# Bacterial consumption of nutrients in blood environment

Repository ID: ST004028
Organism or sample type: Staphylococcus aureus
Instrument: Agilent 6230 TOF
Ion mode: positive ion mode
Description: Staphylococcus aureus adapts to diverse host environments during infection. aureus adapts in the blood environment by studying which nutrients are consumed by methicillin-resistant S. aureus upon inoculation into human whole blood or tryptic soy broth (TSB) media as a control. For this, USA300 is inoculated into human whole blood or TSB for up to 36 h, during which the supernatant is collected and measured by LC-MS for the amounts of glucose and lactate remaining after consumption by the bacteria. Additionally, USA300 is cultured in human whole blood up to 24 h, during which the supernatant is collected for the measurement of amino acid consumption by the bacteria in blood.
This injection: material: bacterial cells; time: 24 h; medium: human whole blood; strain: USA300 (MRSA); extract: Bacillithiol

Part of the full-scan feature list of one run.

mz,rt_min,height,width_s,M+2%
412.165,5.49,8.1e3,5,-
578.400,5.49,7.7e3,4,-
418.263,5.49,7.7e3,12,-
526.392,5.50,4.7e4,6,-
815.699,5.50,3.3e4,7,-
810.597,5.50,2.1e4,8,-
811.652,5.50,2.1e4,6,-
662.471,5.50,1.8e4,5,-
729.591,5.50,1.6e4,7,-
400.130,5.50,1.5e4,16,-
784.584,5.50,1.4e4,7,-
374.045,5.50,1.4e4,5,-
812.644,5.50,1.3e4,5,-
606.361,5.50,1.3e4,5,-
689.558,5.50,1.2e4,7,-
494.366,5.50,1.1e4,5,-
508.385,5.50,1.0e4,7,-
278.120,5.50,8.1e3,4,-
413.290,5.50,7.8e3,10,-
84.077,5.52,5.4e4,7,-
568.343,5.52,3.7e4,7,-
510.359,5.52,3.2e4,6,-
360.088,5.52,3.1e4,7,-
142.090,5.52,2.8e4,7,-
553.377,5.52,2.7e4,9,-
689.213,5.52,2.6e4,7,-
572.375,5.52,2.5e4,7,-
570.358,5.52,2.2e4,8,-
552.405,5.52,2.2e4,6,-
339.094,5.52,2.1e4,4,-
111.065,5.52,2.0e4,9,-
188.018,5.52,1.6e4,4,-
782.569,5.52,1.6e4,8,-
426.217,5.52,1.3e4,9,-
809.642,5.52,1.0e4,5,-
673.530,5.52,9.5e3,7,-
427.257,5.52,8.5e3,9,-
376.062,5.52,8.4e3,4,-
527.405,5.52,8.4e3,8,-
808.585,5.52,8.0e3,5,-
550.390,5.54,5.0e4,6,-
537.394,5.54,3.6e4,9,-
344.096,5.54,3.5e4,6,-
361.065,5.54,3.5e4,6,-
192.028,5.54,3.2e4,6,-
349.128,5.54,2.7e4,4,-
274.104,5.54,1.8e4,7,-
548.369,5.54,1.8e4,13,-
496.115,5.54,1.7e4,7,-
814.284,5.54,1.5e4,6,-
231.170,5.54,1.5e4,7,-
469.114,5.54,1.4e4,11,-
560.321,5.54,1.4e4,4,-
725.556,5.54,1.1e4,6,-
69.067,5.54,9.7e3,7,-
402.219,5.54,9.5e3,5,-
400.315,5.54,9.4e3,101,-
541.240,5.54,8.6e3,5,-
780.550,5.54,8.5e3,6,-
449.247,5.54,8.4e3,9,-
483.274,5.54,7.7e3,10,-
430.249,5.55,5.4e4,33,-
562.330,5.55,2.9e4,7,24
399.306,5.55,2.8e4,8,-
383.050,5.55,1.7e4,4,-
272.256,5.55,1.6e4,10,-
534.311,5.55,1.3e4,4,-
552.081,5.55,1.3e4,4,-
143.115,5.55,1.3e4,9,-
181.109,5.55,1.1e4,9,-
342.081,5.55,1.0e4,11,-
344.235,5.55,1.0e4,13,-
576.391,5.55,8.7e3,6,-
300.208,5.55,8.4e3,6,-
169.090,5.55,7.8e3,6,-
272.199,5.57,3.8e4,8,-
138.091,5.57,3.7e4,9,-
358.985,5.57,2.3e4,7,-
310.206,5.57,2.2e4,10,-
222.120,5.57,1.6e4,8,-
274.200,5.57,1.5e4,9,-
360.982,5.57,1.4e4,7,-
881.279,5.57,1.3e4,5,-
792.604,5.57,1.1e4,5,-
881.365,5.57,1.0e4,95,-
515.118,5.57,9.9e3,10,-
456.077,5.57,8.7e3,5,-
770.158,5.57,8.5e3,5,-
655.442,5.59,5.0e4,5,-
55.054,5.59,4.6e4,6,-
302.201,5.59,4.1e4,5,-
57.064,5.59,3.2e4,6,-
228.234,5.59,3.0e4,12,-
627.412,5.59,2.6e4,4,-
312.219,5.59,1.9e4,7,-
320.100,5.59,1.7e4,9,-
239.227,5.59,1.4e4,6,-
210.122,5.59,1.3e4,5,-
182.192,5.59,1.2e4,6,-
358.254,5.59,1.1e4,6,-
651.415,5.59,8.4e3,4,-
528.400,5.59,8.0e3,7,-
260.182,5.60,5.4e4,6,-
161.099,5.60,4.5e4,6,-
129.066,5.60,3.7e4,6,-
242.132,5.60,3.5e4,5,-
131.962,5.60,3.0e4,7,-
197.162,5.60,2.5e4,5,-
256.180,5.60,2.1e4,10,-
133.960,5.60,1.5e4,5,-
360.219,5.60,1.1e4,13,-
299.177,5.62,3.7e4,4,-
282.163,5.62,1.6e4,4,-
556.287,5.62,8.8e3,17,-
307.116,5.64,5.4e4,4,-
284.211,5.64,4.7e4,5,-
201.142,5.64,4.0e4,6,-
130.097,5.64,3.6e4,4,-
677.424,5.64,3.3e4,5,-
381.216,5.64,2.9e4,4,-
213.144,5.64,2.5e4,5,-
238.144,5.64,1.8e4,5,-
270.166,5.64,1.5e4,4,-
134.020,5.64,1.4e4,4,-
631.380,5.64,1.4e4,5,-
699.406,5.64,1.3e4,6,-
357.180,5.64,1.1e4,7,-
176.043,5.65,4.7e4,7,-
155.154,5.65,4.1e4,5,-
193.171,5.65,3.9e4,4,-
357.092,5.65,1.6e4,3,-
133.140,5.67,2.6e4,5,-
312.020,5.67,2.4e4,9,-
137.107,5.67,1.6e4,4,-
244.032,5.67,1.5e4,9,-
272.027,5.67,1.5e4,7,-
204.039,5.67,1.5e4,4,-
540.324,5.67,1.3e4,16,-
55.029,5.69,3.7e4,8,-
129.104,5.69,3.0e4,4,-
135.091,5.69,1.6e4,9,-
380.008,5.69,1.4e4,8,-
526.431,5.69,1.2e4,8,-
540.317,5.69,1.1e4,5,-
422.234,5.69,1.1e4,19,-
135.118,5.69,1.1e4,9,-
515.981,5.69,8.6e3,6,-
482.277,5.70,2.1e4,6,-
110.060,5.70,2.0e4,14,-
426.215,5.70,1.8e4,5,-
532.392,5.70,1.2e4,8,-
134.118,5.72,5.0e4,12,-
378.197,5.72,2.7e4,6,-
181.141,5.72,7.7e3,10,-
614.343,5.74,4.5e4,8,-
80.049,5.74,2.6e4,6,-
566.327,5.74,1.6e4,14,-
682.331,5.74,1.4e4,9,-
353.126,5.74,1.1e4,17,-
409.190,5.74,1.1e4,16,-
750.312,5.74,1.0e4,12,-
87.092,5.75,3.7e4,39,-
118.094,5.75,1.9e4,17,-
86.096,5.75,9.0e3,11,-
294.097,5.77,2.9e4,14,-
612.329,5.79,2.2e4,13,-
98.058,5.79,1.8e4,78,-
255.982,5.79,1.8e4,16,-
459.945,5.79,1.3e4,17,-
323.970,5.79,1.1e4,15,-
595.918,5.79,1.1e4,17,-
362.085,5.79,9.6e3,16,-
867.863,5.79,8.3e3,18,-
94.065,5.79,8.2e3,11,-
391.958,5.80,1.1e4,17,-
527.931,5.82,1.1e4,17,-
731.891,5.82,9.0e3,18,-
413.321,5.82,8.5e3,18,-
663.904,5.82,8.2e3,17,-
120.003,5.84,1.4e4,16,-
116.110,5.84,8.2e3,6,-
799.877,5.85,8.3e3,18,-
532.359,5.85,7.7e3,4,-
164.089,5.87,2.4e4,75,-
173.074,5.89,5.4e4,13,-
108.080,5.89,2.2e4,27,-
241.021,5.90,2.1e4,75,-
542.325,5.92,4.2e4,14,-
610.314,5.94,1.3e4,14,-
335.970,5.95,2.3e4,72,-
197.120,5.95,2.0e4,112,-
258.036,5.95,1.7e4,76,-
60.070,5.97,4.5e4,23,-
496.344,5.99,5.0e4,15,7
654.300,5.99,4.2e4,15,-
1178.771,5.99,1.6e4,62,-
790.276,5.99,1.1e4,14,-
634.879,6.00,4.6e4,69,-
838.839,6.00,4.0e4,67,-
770.852,6.00,3.9e4,68,-
